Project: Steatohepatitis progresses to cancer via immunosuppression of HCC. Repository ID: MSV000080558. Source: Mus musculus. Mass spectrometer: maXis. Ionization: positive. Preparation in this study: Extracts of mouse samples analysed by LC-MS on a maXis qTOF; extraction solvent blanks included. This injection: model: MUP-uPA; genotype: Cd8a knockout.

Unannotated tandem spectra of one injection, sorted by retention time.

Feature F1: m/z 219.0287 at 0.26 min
strong (>30%): 149.9939 219.0289
medium (5-30%): 82.9380 84.0843 104.1059 177.0629 178.0653
weak (<5%): 138.0547 147.1178 202.1283

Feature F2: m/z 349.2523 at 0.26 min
strong (>30%): 96.9234 169.9874 170.0460 281.0181
medium (5-30%): 152.0329 169.0612 169.0980 173.0405 201.9365 203.0599

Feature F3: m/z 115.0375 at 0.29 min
strong (>30%): 115.0381
weak (<5%): 86.0705

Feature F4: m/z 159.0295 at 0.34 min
strong (>30%): 159.0293
medium (5-30%): 113.0690
weak (<5%): 95.0119 96.0838 101.0588 102.0592 114.0572 115.0586 115.0846 141.0596

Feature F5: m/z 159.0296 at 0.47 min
strong (>30%): 159.0294
weak (<5%): 87.0568 95.9767 100.0734 113.0721 114.0372 114.0541 115.0847 140.9890 147.1138

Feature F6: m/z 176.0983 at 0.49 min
strong (>30%): 130.0527 130.0887 159.0768 176.0962
medium (5-30%): 84.0444 85.0505 113.0740 131.0334 157.0661 160.1070

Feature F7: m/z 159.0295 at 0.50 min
strong (>30%): 159.0299
medium (5-30%): 100.0760 130.0650 141.9597 143.0741
weak (<5%): 95.9746 111.0812 113.0759 116.0671 130.1078

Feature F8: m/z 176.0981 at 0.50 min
strong (>30%): 84.0432 130.0510 130.0880 159.0791 176.0958
medium (5-30%): 85.0459 88.0403 113.0703 131.0316 158.0771

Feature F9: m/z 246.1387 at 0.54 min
strong (>30%): 113.0374 131.0602 200.1287 228.1246 246.1385
medium (5-30%): 86.0954 133.0574 139.0863 189.0121 229.1213

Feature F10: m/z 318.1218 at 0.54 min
strong (>30%): 136.0764 137.0477 165.0560
medium (5-30%): 86.0962 129.1028 132.1030 138.0495 182.0853 188.0698 316.1349

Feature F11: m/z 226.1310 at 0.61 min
strong (>30%): 145.0525 163.0619 163.0826 180.0858
medium (5-30%): 113.0368 114.9652 135.0984 167.0821 182.1223 209.1018

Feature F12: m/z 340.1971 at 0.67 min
strong (>30%): 132.1039
medium (5-30%): 86.0966 120.0825 133.1074 165.1098 166.0880 185.1305 187.9653 296.0790 303.1288

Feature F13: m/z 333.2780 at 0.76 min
strong (>30%): 120.0825 166.0893 331.2661 333.2821
medium (5-30%): 147.1173 157.1377 167.0912 179.1000 201.1228 331.1303

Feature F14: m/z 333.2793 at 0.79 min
strong (>30%): 120.0797 166.0892 331.2630 333.2803
medium (5-30%): 121.0868 148.0594 167.0926 203.0953 246.1370 281.1532

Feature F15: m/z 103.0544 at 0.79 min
strong (>30%): 103.0547
medium (5-30%): 77.0383

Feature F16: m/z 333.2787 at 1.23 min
strong (>30%): 120.0819 166.0884 331.2649 333.2747
medium (5-30%): 147.0754 167.0904
weak (<5%): 86.0985 122.0869 185.1315 331.1959

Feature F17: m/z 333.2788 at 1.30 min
strong (>30%): 120.0815 166.0884
medium (5-30%): 120.0642 149.0624 167.0940 173.1303 217.0828 331.2602 333.2793
weak (<5%): 121.0866

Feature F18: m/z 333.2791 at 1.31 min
strong (>30%): 120.0828 166.0884 331.2621 333.2792
medium (5-30%): 86.0969 121.0859 167.0903 173.1325
weak (<5%): 126.8896 147.0788

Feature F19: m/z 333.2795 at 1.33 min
strong (>30%): 120.0822 166.0874 331.2628 333.2793
medium (5-30%): 84.0821 167.0923 173.1301 189.1247 281.1469 308.2538

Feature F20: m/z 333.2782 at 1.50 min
strong (>30%): 331.2607 333.2788
medium (5-30%): 147.0831 157.1336 173.1280 185.1292 203.1373 226.1189 243.1554 269.2248

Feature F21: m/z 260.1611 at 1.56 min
strong (>30%): 86.0966 242.1495 243.1371
medium (5-30%): 83.0606 84.0774 118.0868 128.0727 132.1085 197.1311 244.1292

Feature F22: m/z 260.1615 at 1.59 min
strong (>30%): 84.0437 84.0811 132.1026 197.1320 242.1518 243.1374 260.1581
medium (5-30%): 86.0977 214.1456 244.1379

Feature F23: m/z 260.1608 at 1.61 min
strong (>30%): 86.0974 214.1451 242.1529 243.1378 260.1581
medium (5-30%): 84.0801 130.0866 147.1144 197.1278 244.1352

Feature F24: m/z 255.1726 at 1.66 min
strong (>30%): 255.1714
medium (5-30%): 185.0947 195.1496 237.1252 238.1140 239.1392 240.1549 245.1292 248.1530 251.0463

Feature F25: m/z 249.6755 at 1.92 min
strong (>30%): 86.0965 175.1215 185.0710 199.1810
medium (5-30%): 121.1009 184.0755 227.1779 231.0777 248.1103 248.1619

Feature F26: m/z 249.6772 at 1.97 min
strong (>30%): 86.0961
medium (5-30%): 116.0665 130.0657 175.1237 176.1196 199.1813 227.1790 233.0839 242.1667 248.0959

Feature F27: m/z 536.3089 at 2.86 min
strong (>30%): 213.1262 536.3050
medium (5-30%): 120.0796 183.1171 211.1110 214.1291 324.1977 533.2657 533.2993 534.2900

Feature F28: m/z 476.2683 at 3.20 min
strong (>30%): 130.0505 476.2672
medium (5-30%): 86.0969 120.0822 131.0557
weak (<5%): 88.0387 229.1619 329.2237 473.2575 474.2431

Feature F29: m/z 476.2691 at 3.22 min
strong (>30%): 130.0514 476.2691
medium (5-30%): 84.0445 86.0966 229.1566 329.2193
weak (<5%): 88.0429 473.2795 474.2099 474.2602

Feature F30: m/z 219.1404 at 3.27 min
strong (>30%): 219.1434
medium (5-30%): 113.0340 117.0660 164.0836 172.1448 174.0610 177.0956 178.0769 191.1355 203.1162

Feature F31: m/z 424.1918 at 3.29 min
strong (>30%): 180.1038 303.1729
medium (5-30%): 86.0971 104.0542 120.0845 181.1081 196.1371 304.1794 310.1797 422.2476

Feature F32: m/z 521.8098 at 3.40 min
strong (>30%): 86.0975 120.0822 143.1209 171.1152 185.0938 363.2190 436.7510 437.2594 466.2620 521.8101

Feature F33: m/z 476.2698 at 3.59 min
strong (>30%): 130.0518 476.2715
medium (5-30%): 84.0429 116.0701 131.0551 229.1581 473.2827 474.2665
weak (<5%): 84.0806 202.1240

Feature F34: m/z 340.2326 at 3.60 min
strong (>30%): 103.0767 131.0719 161.1355 185.1150 217.0721 239.1662 247.1588 305.1743 323.2104 338.2119

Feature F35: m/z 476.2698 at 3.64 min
strong (>30%): 130.0505 476.2689
medium (5-30%): 116.0687 120.0807 131.0562 229.1568 295.2318 329.2257 474.2443 474.3222

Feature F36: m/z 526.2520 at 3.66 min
strong (>30%): 150.0600
medium (5-30%): 86.0978 104.0532 133.0335 168.1445 245.1321 279.2342 311.1990 360.1981 526.2580

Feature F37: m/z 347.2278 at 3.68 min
strong (>30%): 253.1994 293.2107 311.2229 328.1276 329.2140 345.1949
medium (5-30%): 161.1348 282.1233 300.1271 330.2104

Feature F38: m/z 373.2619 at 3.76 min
strong (>30%): 144.0838 161.1084 274.1955 353.2523 354.1813 371.2061 371.2625 373.2625
medium (5-30%): 159.1202 213.1622

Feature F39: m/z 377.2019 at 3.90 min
strong (>30%): 99.0800 151.1144 155.0728 173.0826 259.1186 277.1286 277.2200 295.2292
medium (5-30%): 181.1242 191.0961

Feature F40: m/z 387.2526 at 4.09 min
strong (>30%): 95.0859 131.0854 159.1193 227.1508 315.1946 333.2103 353.2532 369.2464 371.2534 387.2479

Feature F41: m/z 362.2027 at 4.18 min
strong (>30%): 268.1922 362.2041
medium (5-30%): 121.1025 146.0787 175.0868 195.1424 212.1637 239.1674 291.2026 316.1925

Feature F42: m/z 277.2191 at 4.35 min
strong (>30%): 277.2197
medium (5-30%): 83.0840 93.0703 105.0686 107.0883 135.1219 195.1090 221.1651 258.1486 261.1833

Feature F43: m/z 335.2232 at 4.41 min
strong (>30%): 119.0854 175.1508 189.1649 299.2012 317.2130 319.1897 335.2191
medium (5-30%): 319.2319 333.2018 333.2741

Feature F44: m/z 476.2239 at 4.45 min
strong (>30%): 117.0378 186.0961 214.0925 361.1613 362.1633
medium (5-30%): 116.0750 187.1019 333.1604 473.2694 476.2227

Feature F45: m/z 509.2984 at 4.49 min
strong (>30%): 213.1247
medium (5-30%): 120.0669 214.1266 371.2597 409.2336 410.2430 411.2531 429.2608 507.2390 509.3008

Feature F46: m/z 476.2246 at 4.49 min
strong (>30%): 117.0376 186.0951 214.0912 279.1375 361.1625
medium (5-30%): 116.0712 133.1035 159.1198 474.2524 474.3008

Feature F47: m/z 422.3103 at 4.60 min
strong (>30%): 353.2527 369.2432 371.2633 387.2532 389.2691 405.2659
medium (5-30%): 121.1043 171.1183 335.2494 385.2336

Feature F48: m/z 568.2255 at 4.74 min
strong (>30%): 411.2223 447.2400 527.2005 545.2091 546.2150
medium (5-30%): 393.2101 429.2346 430.2349 487.3100 528.2109

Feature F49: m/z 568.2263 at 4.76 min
strong (>30%): 411.2238 429.2326 527.1992 545.2092
medium (5-30%): 355.2614 412.2293 447.2444 465.2520 528.2013 546.2118

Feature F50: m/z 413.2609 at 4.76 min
strong (>30%): 181.0985 191.1077 251.1398 273.1871 330.2179 341.2161 357.2055 377.2538 411.2172 411.2722

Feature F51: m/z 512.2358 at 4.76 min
strong (>30%): 413.2678
medium (5-30%): 397.3098 414.2716 415.2696 431.2798
weak (<5%): 355.2638 395.2624 510.3791

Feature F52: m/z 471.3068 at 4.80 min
strong (>30%): 371.2249 469.2882 471.3066
medium (5-30%): 147.1184 202.1095 355.2708 427.2488 453.2775 454.2797 468.2863

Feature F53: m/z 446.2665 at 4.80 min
strong (>30%): 446.2663
medium (5-30%): 173.1355 349.2092 372.2629 413.2969 426.2345 427.2811 429.2918 444.2030 444.2595

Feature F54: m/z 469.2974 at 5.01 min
strong (>30%): 355.2615 419.2671 419.7614 429.2352 447.2439 448.2511 457.7919 458.2898 465.2546
medium (5-30%): 428.2702

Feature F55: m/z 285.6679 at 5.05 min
strong (>30%): 206.1195 215.1226 224.1262 233.1330 242.1400 251.1413 260.1487 274.1599
medium (5-30%): 143.0863 197.1078

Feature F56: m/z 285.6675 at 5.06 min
strong (>30%): 206.1190 215.1204 224.1275 233.1340 242.1365 251.1426 260.1481 272.1606
medium (5-30%): 159.1116 257.1141

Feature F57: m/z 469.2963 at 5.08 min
strong (>30%): 355.2648 410.2605 411.2227 419.2629 429.2299 446.2834 447.2439 457.7836 458.2991 465.2543

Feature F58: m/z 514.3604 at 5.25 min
strong (>30%): 131.0720 464.2820 497.3274 514.3566
medium (5-30%): 103.0752 162.1167 189.1158 247.1519 465.2867 498.3397

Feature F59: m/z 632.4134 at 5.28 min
strong (>30%): 447.2425 632.4127
medium (5-30%): 260.1174 355.2651 391.2856 410.2603 429.2405 448.2455 465.2563 630.8985

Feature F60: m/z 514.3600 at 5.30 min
strong (>30%): 131.0712 189.1140 497.3416 514.3574
medium (5-30%): 162.1160 203.0488 215.1364 482.2940 500.3065 511.3162

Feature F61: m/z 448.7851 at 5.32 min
strong (>30%): 410.7641 419.2681 429.2326 437.2776 437.7781 446.2874 446.7831 447.2486
medium (5-30%): 145.1046 414.2975

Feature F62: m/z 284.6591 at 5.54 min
strong (>30%): 214.1199 223.1196 250.1301
medium (5-30%): 205.1055 232.1222 241.1248 253.1553 257.2502 265.1564 283.1575

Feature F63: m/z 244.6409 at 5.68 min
strong (>30%): 224.1280 233.1319 242.1343
medium (5-30%): 129.0721 163.0472 176.0844 183.1173 185.0991 188.0971 226.1281

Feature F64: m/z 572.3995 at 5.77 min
strong (>30%): 131.0709 189.1145 555.3695 572.3965
medium (5-30%): 117.0922 247.1623 517.3135 554.3646 556.3730 570.3602

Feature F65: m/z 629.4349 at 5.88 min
strong (>30%): 357.2797 449.2583
medium (5-30%): 358.2873 413.2393 431.2527 432.2558 433.3006 450.2634 608.4280 627.3595

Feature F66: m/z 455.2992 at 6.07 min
strong (>30%): 455.3010
medium (5-30%): 119.0878 121.1040 135.1199 227.1441 273.1847 403.2512 419.2457 453.1923 453.2834

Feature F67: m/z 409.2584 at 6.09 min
strong (>30%): 409.2570
medium (5-30%): 81.0696 201.1326 355.2571 357.2787 371.2576 373.2761 389.2697 407.2403 407.2852

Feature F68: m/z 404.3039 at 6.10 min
strong (>30%): 95.0858 229.1442 269.1743 351.2537 371.2538 389.2713 389.3093
medium (5-30%): 247.1606 277.2221 402.2314

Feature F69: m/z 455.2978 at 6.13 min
strong (>30%): 455.2972
medium (5-30%): 171.1181 339.2539 387.2548 417.2726 421.2634 441.2824 453.1974 453.2739 453.3283

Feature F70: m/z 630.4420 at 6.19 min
strong (>30%): 131.0718 630.4442
medium (5-30%): 117.0949 189.1091 247.1580 462.3281 563.3769 611.3585 613.4123 628.3789

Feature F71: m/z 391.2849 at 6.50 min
strong (>30%): 126.0225 309.2594 353.2499 355.2664 371.2631 373.2820
medium (5-30%): 133.1016 273.1878 374.2729 389.2606

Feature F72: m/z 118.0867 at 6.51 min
strong (>30%): 118.0881
medium (5-30%): 101.0600

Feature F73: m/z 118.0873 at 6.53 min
strong (>30%): 118.0875
medium (5-30%): 99.0117

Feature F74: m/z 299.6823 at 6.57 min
strong (>30%): 229.1388 238.1432 256.1531 265.1562 280.2704
medium (5-30%): 147.1159 220.1309 247.1521 257.1525 280.2425

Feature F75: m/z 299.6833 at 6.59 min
strong (>30%): 247.1459 256.1566 265.1619 280.2683
medium (5-30%): 159.1204 229.1432 238.1431 258.1503 266.1618 280.1606

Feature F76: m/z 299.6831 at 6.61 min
strong (>30%): 229.1394 247.1498 256.1536 265.1614
medium (5-30%): 196.1166 206.1197 248.1577 267.1622 281.2318 281.2682

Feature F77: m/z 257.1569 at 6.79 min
strong (>30%): 225.1345 234.1393 237.1443 246.1473
medium (5-30%): 93.0704 170.0813 178.0954 184.0948 216.1332 255.1544

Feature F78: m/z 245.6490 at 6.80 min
strong (>30%): 150.1384 187.1535 220.1458 227.8427 234.1427
medium (5-30%): 147.1195 201.1600 207.1325 226.1447 230.1523

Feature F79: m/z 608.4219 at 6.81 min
strong (>30%): 357.2803 431.2470 449.2604 608.4211
medium (5-30%): 358.2867 395.2274 413.2375 432.2529 450.2599 467.2685

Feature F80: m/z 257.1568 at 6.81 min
strong (>30%): 225.1372 234.1412 237.1467 246.1525
medium (5-30%): 93.0692 150.0589 175.0295 184.0997 198.1186 204.1125

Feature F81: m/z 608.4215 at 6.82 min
strong (>30%): 357.2823 431.2511 449.2593 608.4212
medium (5-30%): 358.2874 395.2283 413.2390 432.2530 467.2666 599.4131

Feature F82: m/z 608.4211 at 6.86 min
strong (>30%): 357.2810 431.2482 449.2570 608.4204
medium (5-30%): 358.2836 413.2373 432.2537 447.2466 450.2577 467.2701

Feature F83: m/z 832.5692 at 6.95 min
strong (>30%): 299.2616 357.2809 440.2800
medium (5-30%): 300.2679 358.2867 375.2909 401.3117 419.3177 420.3245 441.2821

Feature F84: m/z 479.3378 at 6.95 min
strong (>30%): 184.0751
medium (5-30%): 90.0540 125.0024 229.1977 279.2371 339.2961 443.3238 461.3324 477.3213 479.3323

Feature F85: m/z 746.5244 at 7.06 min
strong (>30%): 131.0710 746.5240
medium (5-30%): 103.0740 117.0921 282.2835 305.2022 419.3208 679.4604 729.4918 744.4818

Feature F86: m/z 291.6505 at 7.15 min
strong (>30%): 104.1149 125.0003 172.9655 180.9612 185.1377 223.1471 240.0998 247.1683 262.1133 273.8179

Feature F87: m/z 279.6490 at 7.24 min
strong (>30%): 136.9322 158.0405 167.0484 184.0765 271.1453
medium (5-30%): 86.0947 133.0657 180.9574 240.1072 254.9970

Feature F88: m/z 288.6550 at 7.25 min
strong (>30%): 111.0465 118.9215 166.9831 171.1561 184.0760 216.9768 244.0285 258.2018 279.1337 280.1501

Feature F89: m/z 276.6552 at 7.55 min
strong (>30%): 81.0683 95.0842 108.9348 109.1007 135.1146 191.1549 203.0960 244.0305 264.9738 274.2773

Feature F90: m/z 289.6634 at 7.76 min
strong (>30%): 86.0945 104.1038 127.1140 184.0809 214.9423 240.0984 256.0102 265.2552 270.9674 288.1553

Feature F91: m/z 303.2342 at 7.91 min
strong (>30%): 131.0869 303.2354
medium (5-30%): 79.0551 81.0677 95.0855 104.1100 119.0886 173.1256 243.2098 290.1621

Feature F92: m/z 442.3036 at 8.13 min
strong (>30%): 442.3035
medium (5-30%): 165.0919
weak (<5%): 81.0678 85.1023 109.1012 137.1291 145.1020 213.1367 361.2461 427.3156

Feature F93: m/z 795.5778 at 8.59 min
strong (>30%): 375.2532
medium (5-30%): 376.2549 443.3160 444.3190
weak (<5%): 184.0753 377.2629 461.3264

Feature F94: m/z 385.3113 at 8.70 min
strong (>30%): 385.3078
medium (5-30%): 121.1039 133.1068 135.1207 145.0995 147.1207 149.1351 175.1524 275.1978 370.3351

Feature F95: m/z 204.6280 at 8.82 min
strong (>30%): 131.0006 149.0142 167.0256 193.1184
medium (5-30%): 81.0730 121.1030 123.1147 149.1336 184.1143 202.1246

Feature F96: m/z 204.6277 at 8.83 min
strong (>30%): 149.0144 193.1198
medium (5-30%): 81.0680 95.0880 131.0026 167.0255 194.1250 202.1226
weak (<5%): 97.1009 146.0750

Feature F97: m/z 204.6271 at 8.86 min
strong (>30%): 131.0028 149.0132 167.0242 193.1178
medium (5-30%): 100.9928 111.1197 135.1177 169.0236 184.1128 202.1207

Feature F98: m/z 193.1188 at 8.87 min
strong (>30%): 135.0440
medium (5-30%): 97.0989 99.9771 123.0792 131.0011 136.1158 147.1157 149.0159 185.0530

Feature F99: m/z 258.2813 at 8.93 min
strong (>30%): 258.2809
medium (5-30%): 149.1313 173.1374 197.1405 211.8675 215.0830 240.0936 246.1395 247.1502

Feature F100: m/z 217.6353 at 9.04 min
strong (>30%): 131.0044 149.0146 167.0240 206.1285
medium (5-30%): 80.0595 81.0686 95.0883 121.1009 197.1202 215.1328

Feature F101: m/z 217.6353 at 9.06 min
strong (>30%): 149.0135 197.1230 206.1275
medium (5-30%): 91.0537 95.0830 97.0668 131.0018 133.1020 149.1308 167.0259

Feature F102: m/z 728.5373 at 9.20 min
strong (>30%): 377.2683
medium (5-30%): 337.2077 374.2608 374.7624 378.2718 551.3995 551.9009
weak (<5%): 552.4012

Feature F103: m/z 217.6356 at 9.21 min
strong (>30%): 149.0142 167.0246 197.1223 206.1278
medium (5-30%): 95.0845 100.9906 123.1158 131.0023 207.1312 215.1352

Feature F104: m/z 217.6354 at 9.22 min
strong (>30%): 131.0029 197.1211 206.1279
medium (5-30%): 81.0700 107.0865 109.1023 130.9830 149.0147 167.0243 199.1197

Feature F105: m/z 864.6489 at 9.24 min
strong (>30%): 142.0279
medium (5-30%): 369.3537 370.3548 510.3729 511.3692
weak (<5%): 135.1172 161.1340 507.3914 684.5320

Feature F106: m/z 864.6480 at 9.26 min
strong (>30%): 142.0278
medium (5-30%): 369.3535 370.3506 510.3708 511.3739
weak (<5%): 143.0305

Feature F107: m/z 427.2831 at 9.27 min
strong (>30%): 427.2831
weak (<5%): 85.0284 127.0169 131.0880 149.1333 166.0907 193.1524 389.3471 397.3170 407.3674

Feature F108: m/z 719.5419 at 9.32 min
strong (>30%): 377.2691
medium (5-30%): 184.0752 365.2689 366.2709 368.2602 374.2623 378.2722 545.3923
weak (<5%): 368.7592 374.7616

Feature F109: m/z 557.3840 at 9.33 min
strong (>30%): 557.3844
medium (5-30%): 369.3348 370.3449 519.3997 554.3513 555.3641 555.4139
weak (<5%): 98.9824 184.0772 554.4094

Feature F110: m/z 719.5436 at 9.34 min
strong (>30%): 377.2692
medium (5-30%): 184.0765 365.2699 366.2743 368.2578 374.2610 378.2718 545.4020 717.4889 719.5430

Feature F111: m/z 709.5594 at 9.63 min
strong (>30%): 353.2682 379.2840
medium (5-30%): 184.0761 354.2719 380.2870
weak (<5%): 377.2715

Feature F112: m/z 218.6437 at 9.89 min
strong (>30%): 131.0020 149.0140 167.0224 207.1315
medium (5-30%): 95.0844 100.9909 121.0990 130.8403 198.1297 217.1095

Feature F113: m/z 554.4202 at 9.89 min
strong (>30%): 376.2761 376.7770
medium (5-30%): 131.0008 244.1531 321.2155 339.2229 340.2264 357.2295 377.2811 554.4208

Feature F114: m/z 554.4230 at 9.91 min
strong (>30%): 339.2237 376.2766 376.7804
medium (5-30%): 207.1327 244.1548 321.2141 340.2261 357.2345 377.2778 554.4197

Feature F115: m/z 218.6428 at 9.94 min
strong (>30%): 149.0138 207.1339 216.1418
medium (5-30%): 83.0887 96.0932 97.0706 131.0021 167.0257 198.1299 217.1004

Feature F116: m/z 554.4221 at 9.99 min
strong (>30%): 376.2759 376.7786
medium (5-30%): 244.1546 321.2126 339.2215 340.2239 357.2349 377.2778 554.4241
weak (<5%): 413.2570

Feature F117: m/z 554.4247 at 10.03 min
strong (>30%): 376.2771 376.7777 554.4223
medium (5-30%): 339.2235 357.2316 377.2822 517.3931 551.3956 552.3647 552.3994

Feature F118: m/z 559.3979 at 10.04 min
strong (>30%): 557.3838 559.3973
medium (5-30%): 541.3906 556.3682 557.4532
weak (<5%): 121.1066 262.1557 280.1584 521.4150 542.3951
